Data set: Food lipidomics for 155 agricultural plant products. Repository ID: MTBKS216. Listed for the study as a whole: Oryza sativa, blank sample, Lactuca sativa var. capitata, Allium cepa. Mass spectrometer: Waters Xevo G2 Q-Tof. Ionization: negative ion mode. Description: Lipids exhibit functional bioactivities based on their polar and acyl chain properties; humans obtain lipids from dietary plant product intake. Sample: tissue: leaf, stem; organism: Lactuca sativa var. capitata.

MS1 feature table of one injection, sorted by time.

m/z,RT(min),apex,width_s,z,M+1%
106.041,3.33,1.9e2,1,-,-
164.836,3.33,3.0e2,2,-,-
255.822,3.33,2.6e2,2,-,-
160.842,3.34,3.9e2,2,-,-
671.459,3.34,4.9e2,4,-,-
805.479,3.34,2.7e2,3,-,-
691.440,3.34,2.0e2,4,-,-
912.594,3.34,1.5e2,6,-,-
693.453,3.35,1.3e2,2,-,-
162.840,3.36,3.1e2,5,-,-
638.434,3.37,4.1e2,5,-,-
106.041,3.40,2.3e2,4,-,-
635.457,3.42,3.9e2,5,-,-
727.457,3.42,3.7e2,5,-,-
142.883,3.42,3.6e2,6,-,-
194.927,3.42,2.4e2,5,-,-
806.486,3.42,2.3e2,4,-,-
818.508,3.42,2.0e2,6,-,-
914.458,3.42,1.8e2,4,-,-
120.058,3.43,1.3e2,6,-,-
843.510,3.44,2.8e2,6,-,-
816.543,3.44,2.1e2,6,-,-
696.466,3.44,1.8e2,6,-,-
137.009,3.44,1.5e2,5,-,-
219.847,3.45,5.5e2,2,-,-
693.458,3.45,4.8e2,5,-,-
322.712,3.45,3.6e2,4,-,-
134.864,3.45,1.3e2,3,-,-
324.714,3.46,1.4e2,6,-,-
730.488,3.47,1.5e2,10,-,-
837.489,3.48,4.0e2,2,-,-
1412.925,3.48,2.2e2,4,-,-
803.418,3.49,5.0e2,6,-,-
914.477,3.49,2.7e2,5,-,-
144.885,3.51,1.3e2,9,-,-
717.465,3.53,5.3e2,5,-,-
1025.599,3.53,4.1e2,5,-,-
1026.588,3.53,2.5e2,6,-,-
124.053,3.53,1.3e2,12,-,-
109.041,3.55,5.4e2,21,-,-
791.497,3.59,4.6e2,12,-,-
322.706,3.59,2.2e2,13,-,-
106.039,3.63,2.1e2,10,-,-
842.449,3.66,3.0e2,7,-,-
106.048,3.66,1.7e2,8,-,-
670.441,3.69,3.0e2,10,-,-
986.625,3.69,2.2e2,8,-,-
696.462,3.70,2.6e2,8,-,-
810.538,3.72,3.1e2,8,-,-
682.469,3.72,3.0e2,12,-,-
322.713,3.72,3.0e2,15,-,-
142.877,3.75,2.0e2,8,-,-
787.526,3.79,3.7e2,8,-,-
182.840,3.82,2.2e2,10,-,-
756.482,3.82,1.8e2,13,-,-
279.231,3.82,1.7e2,19,-,-
850.565,3.89,4.3e2,13,-,-
833.540,3.91,4.2e2,9,-,-
762.516,3.91,2.7e2,12,-,-
768.534,3.91,1.7e2,13,-,-
672.455,3.91,1.6e2,14,-,-
1282.010,3.93,3.4e2,5,-,-
855.589,3.93,1.4e2,11,-,-
830.591,3.95,2.1e2,10,-,-
790.553,3.98,3.2e2,12,-,-
1467.027,3.98,3.0e2,8,-,-
1454.031,4.01,4.2e2,12,-,-
745.498,4.04,4.4e2,8,-,-
1523.054,4.04,2.2e2,13,-,-
975.633,4.07,5.3e2,5,-,-
776.548,4.12,3.4e2,7,-,-
878.529,4.12,1.6e2,8,-,-
799.529,4.13,3.0e2,8,-,-
894.564,4.13,2.4e2,4,-,-
945.669,4.14,2.3e2,7,-,-
792.529,4.16,5.6e2,8,-,-
737.514,4.16,5.6e2,10,-,-
1497.077,4.16,2.0e2,9,-,-
339.328,4.17,2.6e2,5,-,-
806.592,4.17,2.5e2,4,-,-
747.519,4.18,4.8e2,4,-,-
840.583,4.18,3.4e2,9,-,-
1467.061,4.18,2.4e2,8,-,-
279.233,4.18,1.4e2,9,-,-
840.553,4.20,4.7e2,12,-,-
841.557,4.20,4.4e2,4,-,-
857.393,4.20,2.6e2,4,-,-
589.485,4.20,2.4e2,8,-,-
856.391,4.20,2.1e2,7,-,-
782.499,4.20,1.3e2,3,-,-
812.485,4.21,3.9e2,8,-,-
109.043,4.21,3.2e2,5,-,-
815.535,4.21,2.3e2,6,-,-
590.474,4.21,1.8e2,5,-,-
553.507,4.21,1.3e2,5,-,-
988.640,4.22,4.9e2,6,-,-
802.769,4.22,2.0e2,10,-,-
661.481,4.22,1.6e2,7,-,-
142.883,4.24,2.4e2,13,-,-
745.521,4.24,2.3e2,7,-,-
782.483,4.27,1.6e2,6,-,-
975.619,4.27,1.5e2,5,-,-
871.575,4.28,4.4e2,6,-,-
814.538,4.28,2.6e2,7,-,-
953.589,4.28,2.2e2,6,-,-
687.498,4.30,4.1e2,10,-,-
964.621,4.30,3.5e2,5,-,-
688.511,4.30,2.6e2,6,-,-
818.565,4.31,4.3e2,5,-,-
1498.085,4.31,3.9e2,7,-,-
659.519,4.31,3.8e2,5,-,-
816.577,4.31,3.8e2,4,-,-
743.483,4.31,3.0e2,4,-,-
671.483,4.31,2.6e2,4,-,-
745.502,4.33,5.2e2,3,-,-
833.519,4.33,5.0e2,5,1,81
850.580,4.33,2.6e2,3,-,-
123.055,4.33,1.9e2,7,-,-
1585.116,4.33,1.9e2,2,-,-
162.834,4.33,1.5e2,2,-,-
1499.098,4.34,5.6e2,2,-,-
820.551,4.34,4.6e2,10,-,-
709.478,4.34,3.7e2,6,-,-
932.655,4.34,3.1e2,5,-,-
866.564,4.34,2.7e2,5,-,-
182.837,4.34,2.5e2,5,-,-
485.295,4.34,1.5e2,6,-,-
1551.109,4.34,1.5e2,2,-,-
958.688,4.34,4.8e2,2,-,-
1524.088,4.34,2.9e2,5,-,-
842.542,4.34,2.4e2,2,-,-
697.484,4.34,2.2e2,4,-,-
783.533,4.34,2.0e2,3,-,-
812.535,4.35,4.4e2,2,-,-
768.558,4.35,4.4e2,5,-,-
822.585,4.35,3.8e2,2,1,55
693.463,4.35,2.3e2,4,-,-
881.549,4.35,2.0e2,3,-,-
130.043,4.36,1.8e2,3,-,-
1496.076,4.36,1.3e2,6,-,-
768.545,4.37,4.7e2,7,-,-
786.611,4.37,3.8e2,2,-,-
1524.127,4.37,4.4e2,2,-,-
871.561,4.37,2.8e2,3,-,-
790.550,4.37,2.4e2,2,-,-
856.536,4.37,1.6e2,3,-,-
751.529,4.37,1.5e2,5,-,-
712.504,4.38,3.1e2,3,-,-
843.551,4.38,2.2e2,2,-,-
769.560,4.38,1.6e2,6,-,-
812.480,4.38,2.0e2,2,-,-
852.594,4.38,1.6e2,1,-,-
890.588,4.39,5.1e2,3,-,-
716.527,4.39,2.4e2,2,-,-
787.602,4.39,2.4e2,2,-,-
109.039,4.39,5.6e2,3,-,-
136.055,4.39,2.6e2,2,-,-
837.567,4.39,2.1e2,2,-,-
868.587,4.39,1.9e2,1,-,-
791.550,4.40,2.6e2,5,-,-
825.551,4.40,4.8e2,1,-,-
782.532,4.40,4.5e2,2,-,-
572.476,4.40,2.0e2,2,-,-
1472.091,4.40,1.7e2,2,-,-
736.495,4.40,1.3e2,2,-,-
439.417,4.40,4.7e2,2,-,-
819.564,4.40,4.6e2,2,-,-
134.035,4.40,2.3e2,4,-,-
106.041,4.40,1.9e2,3,-,-
787.626,4.40,1.4e2,3,-,-
695.478,4.41,3.1e2,3,-,-
686.483,4.41,2.7e2,4,-,-
943.661,4.41,1.6e2,3,-,-
582.512,4.41,5.5e2,2,-,-
1006.633,4.41,4.8e2,4,-,-
813.563,4.41,4.3e2,4,-,-
845.572,4.41,3.0e2,2,-,-
833.558,4.41,2.1e2,3,-,-
804.563,4.42,5.0e2,5,-,-
144.880,4.42,2.7e2,2,-,-
683.464,4.42,2.1e2,5,-,-
825.578,4.42,2.4e2,2,-,-
944.638,4.43,2.1e2,2,-,-
1001.542,4.45,5.2e2,5,-,-
1039.542,4.45,4.0e2,3,-,-
1014.542,4.45,3.7e2,5,-,-
1018.556,4.46,2.8e2,6,-,-
976.530,4.46,2.6e2,3,-,-
982.527,4.46,2.5e2,4,-,-
221.841,4.46,1.8e2,5,-,-
716.524,4.48,3.8e2,8,-,-
873.558,4.48,3.4e2,5,-,-
1006.480,4.48,2.2e2,5,-,-
1095.393,4.48,1.5e2,4,-,-
1006.502,4.49,5.0e2,5,-,-
1019.504,4.49,4.5e2,3,-,-
219.843,4.49,3.8e2,4,-,-
1058.580,4.49,3.3e2,3,1,83
956.546,4.49,2.9e2,4,-,-
162.841,4.49,2.3e2,5,-,-
1013.539,4.49,2.0e2,4,-,-
1035.533,4.49,1.9e2,4,-,-
1004.482,4.49,4.8e2,7,-,-
517.386,4.49,3.3e2,4,1,41
322.716,4.49,1.9e2,5,-,-
485.289,4.49,1.7e2,4,-,-
884.626,4.50,4.1e2,3,-,-
1017.519,4.50,1.3e2,3,-,-
685.493,4.51,3.5e2,4,1,27
144.883,4.51,3.2e2,2,-,-
845.573,4.51,1.5e2,2,-,-
884.659,4.52,4.4e2,3,-,-
901.634,4.52,2.9e2,4,-,-
822.553,4.52,2.6e2,2,-,-
815.514,4.52,1.9e2,2,-,-
855.611,4.53,2.4e2,5,-,-
825.540,4.54,4.8e2,5,-,-
818.553,4.54,3.9e2,3,-,-
794.546,4.54,1.9e2,3,-,-
130.042,4.54,1.4e2,2,-,-
948.679,4.54,5.0e2,1,-,-
669.449,4.54,3.0e2,2,-,-
843.579,4.54,2.4e2,2,-,-
876.621,4.54,2.1e2,4,-,-
793.539,4.54,2.0e2,5,-,-
709.477,4.54,1.5e2,2,-,-
825.568,4.55,5.3e2,5,-,-
671.462,4.55,4.9e2,3,1,49
123.057,4.55,3.2e2,2,-,-
741.544,4.55,2.2e2,2,-,-
856.549,4.55,2.1e2,3,-,-
880.544,4.55,1.7e2,2,-,-
162.835,4.55,1.5e2,2,-,-
815.542,4.55,4.0e2,3,-,-
972.695,4.55,3.5e2,1,-,-
817.574,4.55,3.2e2,5,-,-
148.049,4.55,2.3e2,2,-,-
910.671,4.55,2.1e2,1,-,-
822.534,4.55,1.9e2,2,-,-
219.846,4.55,1.8e2,4,-,-
854.605,4.56,4.2e2,4,-,-
813.553,4.56,4.1e2,2,-,-
715.520,4.56,2.8e2,2,-,-
142.881,4.56,2.3e2,2,-,-
870.569,4.56,1.9e2,4,-,-
931.677,4.56,1.5e2,2,-,-
915.598,4.56,1.3e2,4,-,-
814.508,4.57,2.4e2,3,-,-
862.481,4.57,2.1e2,3,-,-
221.841,4.57,1.8e2,2,-,-
124.054,4.57,1.6e2,7,-,-
801.540,4.57,4.7e2,4,-,-
810.535,4.57,2.7e2,2,-,-
817.518,4.57,2.0e2,2,-,-
738.509,4.57,1.9e2,1,-,-
800.547,4.58,5.4e2,6,-,-
840.504,4.58,4.4e2,6,1,56
842.589,4.58,3.7e2,6,-,-
922.648,4.59,2.4e2,2,-,-
150.068,4.59,1.8e2,3,-,-
869.615,4.60,4.4e2,3,-,-
1486.093,4.60,1.8e2,3,-,-
707.465,4.60,1.4e2,5,-,-
812.550,4.61,4.5e2,8,-,-
872.646,4.61,3.6e2,6,-,-
863.630,4.61,2.5e2,3,-,-
780.572,4.61,2.1e2,4,-,-
811.546,4.61,2.0e2,6,-,-
883.569,4.62,2.9e2,4,-,-
862.504,4.62,2.4e2,2,-,-
848.577,4.62,1.8e2,3,-,-
1005.666,4.63,5.2e2,2,-,-
740.519,4.63,2.3e2,3,-,-
649.465,4.64,2.5e2,6,-,-
826.646,4.64,2.1e2,4,-,-
1528.153,4.64,1.8e2,3,-,-
868.608,4.64,4.9e2,3,-,-
709.467,4.64,2.8e2,2,-,-
870.612,4.64,1.9e2,3,-,-
669.451,4.64,1.8e2,4,-,-
843.609,4.64,1.6e2,3,-,-
1015.638,4.64,1.4e2,3,-,-
769.548,4.65,4.6e2,2,-,-
685.486,4.65,3.2e2,5,-,-
182.836,4.65,1.9e2,4,-,-
825.548,4.65,5.1e2,2,-,-
792.535,4.65,2.7e2,2,-,-
199.804,4.65,2.5e2,2,-,-
821.573,4.66,5.0e2,4,-,-
144.880,4.66,2.9e2,6,-,-
840.582,4.66,2.6e2,6,1,56
819.559,4.66,2.1e2,2,-,-
572.499,4.66,2.1e2,2,-,-
123.055,4.66,1.9e2,4,-,-
815.556,4.66,4.4e2,3,-,-
813.550,4.66,3.4e2,2,-,-
833.607,4.67,3.1e2,2,-,-
715.534,4.67,1.9e2,2,-,-
485.286,4.67,2.2e2,1,-,-
106.041,4.67,2.0e2,2,-,-
320.716,4.67,1.5e2,2,-,-
884.554,4.67,1.4e2,3,-,-
822.571,4.67,3.8e2,2,-,-
805.590,4.67,2.0e2,3,-,-
672.460,4.67,1.6e2,3,-,-
801.562,4.68,2.4e2,3,-,-
669.441,4.68,2.1e2,2,-,-
685.474,4.68,1.9e2,2,-,-
599.511,4.68,5.2e2,2,-,-
573.497,4.68,2.7e2,4,-,-
807.562,4.68,2.3e2,2,-,-
816.591,4.69,3.1e2,2,-,-
854.535,4.69,2.1e2,3,-,-
195.809,4.69,4.5e2,2,-,-
847.587,4.69,3.9e2,8,-,-
219.848,4.69,2.6e2,3,-,-
856.618,4.69,3.7e2,4,-,-
813.543,4.69,2.6e2,2,-,-
833.590,4.69,2.3e2,2,-,-
722.528,4.69,2.2e2,3,-,-
792.541,4.70,2.3e2,2,-,-
685.487,4.70,2.7e2,1,-,-
969.513,4.70,2.0e2,2,-,-
852.577,4.71,3.6e2,2,-,-
868.620,4.71,2.4e2,2,-,-
955.529,4.71,2.4e2,3,-,-
714.523,4.71,4.8e2,4,-,-
662.539,4.71,4.5e2,4,-,-
813.558,4.71,3.5e2,1,-,-
801.552,4.71,3.0e2,1,-,-
144.884,4.71,2.7e2,2,-,-
106.039,4.71,1.8e2,10,-,-
990.536,4.72,1.4e2,3,-,-
714.505,4.72,2.7e2,2,-,-
774.618,4.72,2.6e2,2,-,-
136.050,4.72,2.2e2,2,-,-
943.489,4.72,2.0e2,2,-,-
125.034,4.72,1.9e2,3,-,-
950.551,4.72,1.8e2,2,-,-
320.716,4.72,1.5e2,2,-,-
881.617,4.72,1.4e2,1,-,-
715.513,4.72,3.1e2,2,-,-
689.552,4.72,2.2e2,3,-,-
739.525,4.72,2.0e2,3,-,-
848.589,4.73,2.9e2,2,-,-
969.495,4.73,2.8e2,1,-,-
485.286,4.73,2.2e2,3,-,-
672.477,4.73,2.0e2,2,-,-
793.542,4.73,1.5e2,3,-,-
688.559,4.73,4.7e2,3,-,-
822.539,4.73,4.1e2,2,-,-
671.558,4.73,2.7e2,2,-,-
829.584,4.73,2.4e2,2,-,-
882.617,4.73,1.7e2,2,-,-
833.513,4.73,1.5e2,1,-,-
861.635,4.74,1.3e2,1,-,-
447.383,4.74,5.5e2,2,-,-
779.568,4.74,5.2e2,5,-,-
695.459,4.74,3.4e2,1,-,-
770.563,4.74,2.9e2,2,-,-
160.844,4.74,2.5e2,3,-,-
110.035,4.74,1.9e2,1,-,-
840.583,4.74,4.9e2,3,-,-
855.596,4.74,1.8e2,3,-,-
805.580,4.74,1.5e2,3,-,-
899.658,4.75,2.0e2,2,-,-
822.581,4.75,1.7e2,1,-,-
697.473,4.75,1.7e2,2,-,-
868.596,4.75,1.6e2,2,-,-
517.434,4.76,3.9e2,2,-,-
954.508,4.76,3.6e2,2,-,-
780.562,4.76,2.8e2,6,-,-
804.583,4.76,2.6e2,3,-,-
812.555,4.76,3.7e2,1,-,-
836.550,4.76,2.2e2,3,-,-
439.419,4.76,1.5e2,3,-,-
816.541,4.77,3.2e2,2,-,-
858.630,4.77,3.1e2,4,-,-
669.454,4.77,2.0e2,4,-,-
712.506,4.77,1.2e2,3,-,-
824.550,4.77,5.2e2,1,-,-
796.583,4.77,4.2e2,3,-,-
841.586,4.77,3.9e2,5,-,-
743.556,4.77,2.8e2,3,-,-
182.838,4.77,2.1e2,1,-,-
943.635,4.78,5.2e2,3,-,-
800.551,4.78,4.6e2,3,-,-
857.603,4.78,3.6e2,1,-,-
144.883,4.78,2.9e2,5,-,-
945.654,4.78,2.2e2,2,-,-
863.666,4.78,1.7e2,1,-,-
924.674,4.78,1.5e2,1,-,-
902.657,4.79,1.9e2,3,-,-
696.478,4.79,1.6e2,3,-,-
148.053,4.79,1.6e2,3,-,-
500.439,4.79,2.6e2,3,-,-
792.544,4.79,1.7e2,3,-,-
1583.199,4.79,1.7e2,2,-,-
890.685,4.79,1.5e2,4,-,-
899.674,4.80,5.5e2,2,-,-
